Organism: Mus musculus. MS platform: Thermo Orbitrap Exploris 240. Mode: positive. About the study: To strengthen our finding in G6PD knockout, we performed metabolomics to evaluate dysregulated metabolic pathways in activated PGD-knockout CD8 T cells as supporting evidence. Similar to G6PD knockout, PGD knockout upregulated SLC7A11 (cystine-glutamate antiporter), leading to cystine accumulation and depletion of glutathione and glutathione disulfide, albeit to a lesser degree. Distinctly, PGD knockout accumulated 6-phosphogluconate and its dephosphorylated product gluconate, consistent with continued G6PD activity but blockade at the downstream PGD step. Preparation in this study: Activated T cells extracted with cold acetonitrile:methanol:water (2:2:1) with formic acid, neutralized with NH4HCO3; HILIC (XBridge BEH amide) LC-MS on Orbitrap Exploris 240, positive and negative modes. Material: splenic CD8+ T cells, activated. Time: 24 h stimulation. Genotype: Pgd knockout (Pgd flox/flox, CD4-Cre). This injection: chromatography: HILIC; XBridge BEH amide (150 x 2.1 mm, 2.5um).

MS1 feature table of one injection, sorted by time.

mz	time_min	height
263.096	7.17	5.4e5
550.161	7.17	6.6e4
136.061	7.17	3.4e4
268.104	7.19	1.2e5
176.164	7.22	6.3e4
146.117	7.25	4.6e4
217.014	7.25	3.8e4
339.141	7.25	3.1e4
172.119	7.28	4.0e5
249.107	7.28	2.1e5
152.022	7.28	1.8e5
371.167	7.28	4.9e4
194.006	7.28	4.6e4
195.093	7.28	4.0e4
228.123	7.28	3.4e4
307.065	7.28	3.1e4
137.046	7.31	4.8e5
289.046	7.31	4.1e4
182.190	7.31	3.3e4
250.105	7.34	1.3e5
166.072	7.34	6.7e4
272.086	7.34	4.3e4
159.028	7.37	4.4e5
144.982	7.37	3.8e5
260.185	7.37	9.3e4
181.009	7.37	3.9e4
298.186	7.37	3.4e4
202.078	7.39	5.1e5
392.246	7.39	2.0e5
175.001	7.39	7.3e4
192.138	7.39	4.0e4
128.953	7.42	1.2e5
274.106	7.42	5.5e4
454.110	7.42	5.3e4
231.047	7.42	4.0e4
210.133	7.45	7.7e4
144.927	7.50	5.0e4
146.027	7.52	8.4e4
157.133	7.55	3.4e5
122.081	7.58	1.4e5
260.973	7.58	7.3e4
197.128	7.58	3.6e4
144.982	7.60	5.8e5
217.105	7.60	5.0e5
290.123	7.60	1.5e5
348.176	7.60	1.2e5
534.121	7.60	4.3e4
202.078	7.63	5.3e5
312.105	7.63	8.6e4
238.992	7.63	6.6e4
239.001	7.63	4.5e4
476.976	7.63	4.3e4
181.033	7.65	5.9e5
161.038	7.65	3.1e5
146.980	7.65	2.6e5
186.185	7.65	2.2e5
383.041	7.65	2.0e5
361.059	7.65	1.8e5
159.051	7.65	1.4e5
218.989	7.65	1.0e5
197.007	7.65	4.8e4
399.014	7.65	4.3e4
176.127	7.65	3.3e4
170.117	7.65	3.2e4
144.982	7.68	6.2e5
252.939	7.68	4.4e4
555.124	7.68	4.3e4
224.997	7.68	4.2e4
281.048	7.68	3.5e4
133.086	7.70	1.8e5
189.073	7.70	5.9e4
157.084	7.72	3.1e5
132.102	7.72	2.7e5
173.078	7.72	2.4e5
137.068	7.75	3.6e5
187.144	7.75	2.0e5
250.941	7.77	5.3e4
186.008	7.80	4.8e4
233.915	7.82	1.7e5
235.913	7.82	1.5e5
202.078	7.84	5.1e5
161.038	7.84	4.3e5
157.084	7.84	3.1e5
216.113	7.84	3.9e4
294.227	7.87	8.5e4
286.151	7.89	3.1e5
128.953	7.89	3.0e5
250.080	7.89	1.0e5
228.098	7.89	9.4e4
137.069	7.92	6.5e5
151.096	7.94	4.5e5
146.980	7.94	3.2e5
168.946	7.96	3.6e4
246.170	8.03	6.4e5
145.047	8.03	1.1e5
146.980	8.05	3.3e5
174.160	8.05	1.3e5
265.071	8.07	1.6e5
182.165	8.07	3.9e4
206.117	8.07	3.2e4
